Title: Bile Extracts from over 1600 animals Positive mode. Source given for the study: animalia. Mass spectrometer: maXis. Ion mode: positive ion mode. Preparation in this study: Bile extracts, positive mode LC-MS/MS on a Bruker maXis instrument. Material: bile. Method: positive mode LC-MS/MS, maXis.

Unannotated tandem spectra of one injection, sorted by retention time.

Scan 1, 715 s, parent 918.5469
# Product m/z|Height
146.984|61.5
153.081|6.6
249.138|5.5
265.212|5.3
297.181|7.0
318.214|5.8
326.223|6.2
577.494|13.0
578.521|8.5
599.510|33.2
600.508|16.1
723.497|33.9
724.477|16.0
725.516|6.1
782.393|7.5
782.567|100.0
783.444|7.4
783.571|59.5
784.557|10.0
784.598|7.4
785.591|7.3
916.783|6.3

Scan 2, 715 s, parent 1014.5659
# Product m/z|Height
146.984|25.9
349.055|6.5
605.527|7.6
625.524|9.4
627.439|6.6
627.531|12.2
628.546|11.7
689.579|6.8
749.487|7.2
751.417|7.9
751.526|34.4
752.502|15.0
752.541|12.8
782.561|9.7
808.430|7.7
808.590|30.2
809.569|14.6
810.397|8.1
810.600|100.0
811.605|49.7
812.610|12.7
878.577|9.4

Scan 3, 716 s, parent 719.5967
# Product m/z|Height
95.089|8.0
109.105|6.9
133.100|7.0
135.119|9.6
147.119|12.3
149.133|11.2
161.130|21.9
165.166|7.8
175.150|8.3
207.211|7.3
215.166|7.2
219.212|7.1
233.213|8.1
257.205|7.3
282.278|9.3
338.270|9.4
350.274|28.8
351.249|100.0
352.253|14.5
369.345|41.3
370.356|7.4
719.604|53.8

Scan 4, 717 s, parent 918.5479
# Product m/z|Height
146.983|58.3
147.989|10.0
227.959|5.8
577.521|29.0
578.477|5.9
578.528|10.6
597.467|5.9
599.433|10.3
599.500|46.7
600.512|11.2
601.519|5.9
723.445|15.5
723.498|62.8
724.438|10.9
724.503|28.4
782.440|8.6
782.569|100.0
783.387|6.5
783.566|49.1
784.593|13.5
810.599|7.8
915.686|5.9

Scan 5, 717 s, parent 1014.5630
# Product m/z|Height
133.101|4.0
146.984|29.6
168.130|3.8
226.947|3.9
605.519|3.7
627.529|12.1
628.547|4.4
749.504|7.2
751.518|23.8
752.523|18.7
782.576|8.0
783.566|4.5
808.579|22.2
809.543|6.3
809.577|7.2
810.596|100.0
811.517|12.0
811.599|54.6
812.599|17.8
878.587|8.6
1010.747|4.7
1012.837|4.2

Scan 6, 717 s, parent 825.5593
# Product m/z|Height
146.970|9.9
146.986|21.5
158.967|35.1
264.266|10.7
321.191|13.9
321.233|48.6
322.243|17.2
542.251|54.7
543.254|15.4
551.506|9.9
639.541|12.7
687.566|8.4
689.584|100.0
690.561|20.4
690.604|28.7
756.536|8.6
757.551|7.9
761.487|8.0
822.607|9.5
822.729|46.3
823.613|10.9
823.738|38.3

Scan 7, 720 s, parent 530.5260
# Product m/z|Height
158.961|5.3
207.113|3.7
234.227|4.3
530.527|100.0

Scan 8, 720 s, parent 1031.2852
# Product m/z|Height
146.986|6.0
151.134|5.1
158.969|17.1
226.952|100.0
299.067|8.0
362.918|8.0
363.901|5.1
365.113|5.3
503.990|5.0
751.533|4.9
752.548|5.7
782.512|5.0
782.572|16.3
784.570|5.5
808.534|6.1
808.583|7.5
810.607|20.0
811.596|8.3
822.610|5.1
826.500|14.0
827.543|10.0
828.528|6.1

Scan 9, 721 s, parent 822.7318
# Product m/z|Height
95.083|12.5
146.983|56.7
158.967|24.3
184.081|10.0
264.264|9.2
321.238|32.9
322.238|8.1
369.341|8.0
542.259|42.7
542.496|10.3
543.476|14.1
639.521|14.2
641.554|8.0
689.483|11.0
689.572|36.8
689.602|45.4
690.589|18.0
751.530|10.0
763.453|11.0
763.531|13.8
820.714|9.7
822.734|100.0

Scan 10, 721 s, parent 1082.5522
# Product m/z|Height
146.951|7.1
146.985|23.4
226.956|13.2
625.514|6.9
627.524|7.6
723.494|6.6
751.527|32.6
752.528|6.1
782.530|7.4
782.595|9.3
783.554|6.2
808.587|29.3
809.588|11.2
810.445|16.0
810.598|100.0
811.607|47.6
812.591|21.8
813.601|7.5
878.586|9.1
879.596|5.7
946.556|6.2
1079.907|5.8

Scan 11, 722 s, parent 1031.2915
# Product m/z|Height
146.980|8.5
158.967|22.4
226.953|100.0
227.949|6.9
240.100|4.4
294.935|12.4
362.938|5.6
690.578|5.4
691.606|4.2
757.539|4.2
782.567|6.2
783.581|4.9
808.585|5.0
809.589|8.0
810.545|4.5
810.606|12.8
811.567|5.9
823.605|6.5
826.531|12.7
827.502|10.0
1028.838|4.1
1029.765|6.1

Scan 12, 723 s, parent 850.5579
# Product m/z|Height
146.984|100.0
164.994|13.0
184.078|6.9
222.007|7.8
246.017|5.1
544.471|5.1
577.515|29.9
578.514|10.8
599.500|56.0
600.512|18.3
601.514|5.5
723.495|53.1
724.498|21.4
725.512|5.2
782.446|8.0
782.567|82.0
783.573|42.0
784.533|9.6
784.582|15.8
848.654|5.0
848.706|10.1
848.750|17.7

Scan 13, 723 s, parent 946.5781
# Product m/z|Height
146.984|79.9
605.492|7.8
605.553|15.1
625.526|14.0
627.534|30.2
628.536|12.1
749.509|15.3
750.525|7.5
751.438|5.8
751.532|45.9
752.519|20.3
808.520|9.0
808.587|27.5
809.588|13.9
810.411|6.9
810.606|100.0
811.519|11.3
811.611|47.0
812.540|8.1
812.616|10.2
944.703|5.9
944.778|7.6

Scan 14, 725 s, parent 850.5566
# Product m/z|Height
146.984|87.6
164.991|5.3
222.012|6.3
246.011|5.6
566.497|8.2
577.448|6.0
577.517|23.6
578.517|8.9
599.496|55.7
600.496|18.6
723.490|46.3
724.504|23.2
725.508|7.5
782.568|100.0
783.455|6.7
783.579|45.8
784.523|7.6
784.575|14.0
785.581|5.3
786.502|6.7
847.684|4.9
848.758|26.6

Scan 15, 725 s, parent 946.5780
# Product m/z|Height
146.984|75.1
286.994|6.7
603.536|6.2
605.546|11.6
606.549|6.6
625.520|10.6
626.525|5.4
627.535|34.1
628.538|12.4
749.509|11.3
750.509|5.4
751.524|45.9
752.463|6.7
752.532|18.5
808.579|22.2
809.580|22.2
810.601|100.0
811.583|37.7
812.615|17.1
943.732|11.4
943.799|15.8
944.794|10.0

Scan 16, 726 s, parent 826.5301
# Product m/z|Height
146.964|12.8
146.985|48.6
158.965|25.8
184.074|24.8
185.075|9.8
321.234|10.7
542.249|92.3
543.247|27.4
639.510|9.4
640.539|11.5
689.536|13.4
689.590|27.9
690.583|22.3
756.548|13.0
763.525|9.4
822.608|10.1
822.667|14.4
822.721|25.8
823.597|9.3
823.729|50.1
824.734|16.8
826.521|100.0

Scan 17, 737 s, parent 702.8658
# Product m/z|Height
158.966|19.4
184.073|29.5
226.952|100.0
227.954|3.6
294.941|3.6
362.922|10.1
430.912|4.1

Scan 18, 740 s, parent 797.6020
# Product m/z|Height
146.983|12.3
184.074|100.0
226.954|5.6
614.521|3.0
614.558|4.0
627.536|4.2
723.483|3.2
738.472|3.9
738.538|14.7
739.512|4.2
739.543|4.6
751.521|7.9
752.514|3.5
782.557|15.6
783.575|6.0
788.617|4.8
797.608|12.1

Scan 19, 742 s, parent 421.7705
# Product m/z|Height
125.002|29.7
151.023|19.0
163.017|66.0
181.027|31.2
184.075|74.1
185.016|22.8
189.004|36.7
203.021|26.0
217.044|19.1
256.001|34.2
330.037|16.6
333.152|39.5
335.130|19.1
335.165|87.2
336.172|25.9
337.177|60.4
339.219|26.0
353.177|42.7
355.195|100.0
356.194|36.8
357.199|28.4
357.233|27.9

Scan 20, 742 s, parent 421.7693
# Product m/z|Height
125.002|32.0
163.017|50.8
184.074|38.0
189.006|21.7
203.023|16.3
255.067|16.3
256.002|12.1
257.087|12.1
330.041|10.2
331.219|14.6
333.157|20.7
335.165|56.4
336.174|15.6
337.181|33.8
339.212|22.1
351.159|11.5
353.181|27.1
355.189|100.0
356.184|20.3
357.214|14.0
357.233|16.6
375.223|11.5

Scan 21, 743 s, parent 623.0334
# Product m/z|Height
125.994|7.4
184.073|9.2
288.932|5.4
289.948|12.5
331.952|9.3
351.964|7.5
353.952|8.4
393.967|17.6
395.959|6.3
413.970|11.0
415.973|12.2
416.970|5.3
455.988|19.0
457.984|10.7
475.983|28.5
477.987|39.4
478.985|8.4
540.005|100.0
541.012|15.7
557.963|8.5
558.008|21.3
623.036|78.5

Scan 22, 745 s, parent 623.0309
# Product m/z|Height
184.073|6.2
204.977|6.3
289.943|10.7
290.929|6.3
309.948|7.4
311.946|7.3
329.963|11.6
331.949|12.2
333.953|6.4
351.963|7.5
393.970|32.7
395.972|8.5
413.974|12.6
415.972|22.1
455.989|26.6
475.993|26.4
477.991|41.9
540.007|100.0
541.009|13.4
558.016|34.5
559.023|6.3
623.032|99.3

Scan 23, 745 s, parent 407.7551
# Product m/z|Height
125.000|21.7
163.018|40.0
165.998|11.3
181.026|18.8
184.072|33.4
212.020|8.7
240.097|15.7
264.270|9.1
274.014|9.4
327.141|8.6
331.206|12.3
333.154|12.6
335.169|52.5
336.163|12.8
337.185|25.1
338.188|8.7
339.195|13.1
347.190|11.0
353.184|36.6
355.188|100.0
356.164|13.0
356.192|28.0

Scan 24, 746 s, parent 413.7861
# Product m/z|Height
125.003|13.3
163.019|22.9
181.024|5.3
184.078|16.4
216.980|7.7
224.945|4.0
319.194|11.4
321.209|12.2
337.210|30.3
338.205|6.5
339.220|100.0
340.209|11.2
340.230|15.6
341.198|4.9
341.233|14.6
355.217|10.2
357.134|3.9
357.231|37.4
358.233|8.9
359.248|19.5
360.220|6.2
362.229|7.5

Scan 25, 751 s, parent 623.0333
# Product m/z|Height
269.936|5.1
287.949|6.9
290.924|6.5
292.922|5.7
331.955|13.1
333.954|5.4
349.960|5.7
351.961|9.8
353.951|5.7
393.969|26.7
395.968|6.1
413.975|15.8
415.971|14.0
455.986|23.3
457.978|5.0
475.992|28.2
477.990|38.3
478.981|6.0
540.008|100.0
541.011|11.7
558.015|36.5
623.033|90.9

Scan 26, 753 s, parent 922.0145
# Product m/z|Height
104.110|5.9
123.063|7.0
184.066|9.6
301.140|74.2
302.154|9.3
317.235|6.6
337.271|30.6
454.920|5.6
504.325|6.6
509.444|7.2
597.505|7.8
714.981|5.6
750.533|5.4
922.009|100.0

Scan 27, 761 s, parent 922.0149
# Product m/z|Height
134.023|4.0
242.203|4.4
301.143|30.1
302.155|9.2
337.260|6.6
500.155|5.1
534.188|4.0
622.041|5.0
644.005|4.3
737.513|4.9
765.126|5.0
789.978|7.0
803.943|4.0
922.007|100.0

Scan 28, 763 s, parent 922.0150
# Product m/z|Height
301.056|5.5
301.141|44.9
302.141|11.3
337.266|8.5
643.990|4.8
713.944|4.8
922.011|100.0

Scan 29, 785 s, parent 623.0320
# Product m/z|Height
269.938|4.2
287.947|4.2
289.945|6.7
290.930|5.1
291.941|4.6
329.949|3.8
331.953|7.9
351.962|9.8
353.953|3.8
393.971|26.3
395.966|4.4
413.974|15.6
415.971|15.9
455.986|18.7
457.982|5.7
475.993|21.1
477.990|36.1
478.984|4.6
540.005|100.0
541.009|13.1
558.016|33.1
623.033|92.4

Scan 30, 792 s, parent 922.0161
# Product m/z|Height
301.138|10.1
302.149|5.1
677.967|3.4
790.006|3.7
922.020|100.0

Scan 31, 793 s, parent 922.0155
# Product m/z|Height
301.138|11.4
534.796|2.8
597.501|2.8
638.827|2.6
639.114|2.7
711.028|2.5
780.031|2.5
790.954|2.9
922.018|100.0

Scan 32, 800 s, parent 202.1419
# Product m/z|Height
107.094|5.4
109.055|8.1
129.996|3.7
134.070|4.4
146.967|7.8
157.092|3.8
158.088|8.2
165.043|3.8
170.099|19.7
171.106|13.2
173.988|4.4
184.116|3.7
194.992|5.9
200.069|4.9
200.142|100.0

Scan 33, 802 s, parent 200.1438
# Product m/z|Height
106.992|4.6
123.973|4.8
128.955|8.6
133.971|5.5
157.081|10.7
170.099|44.1
171.104|27.1
177.958|4.9
200.146|100.0

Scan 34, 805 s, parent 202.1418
# Product m/z|Height
114.952|6.3
130.084|4.2
135.949|6.3
144.067|5.6
157.086|5.6
158.093|7.4
169.962|4.0
170.100|9.4
171.082|5.4
171.104|15.3
172.113|3.9
175.046|5.1
200.144|100.0

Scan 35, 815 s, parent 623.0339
# Product m/z|Height
287.950|4.8
289.943|7.2
290.929|5.2
329.961|4.6
331.955|13.7
333.951|4.8
351.960|7.8
353.950|5.0
373.962|4.9
393.972|24.3
413.977|13.7
415.972|15.1
455.988|20.2
457.980|6.8
475.994|20.8
477.990|41.6
478.966|4.5
478.997|5.1
540.007|100.0
541.013|12.7
558.019|33.8
623.033|93.2

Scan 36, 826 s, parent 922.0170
# Product m/z|Height
155.985|2.8
301.139|11.4
302.131|3.0
383.233|2.0
482.841|2.3
622.021|2.4
677.963|2.2
922.016|100.0
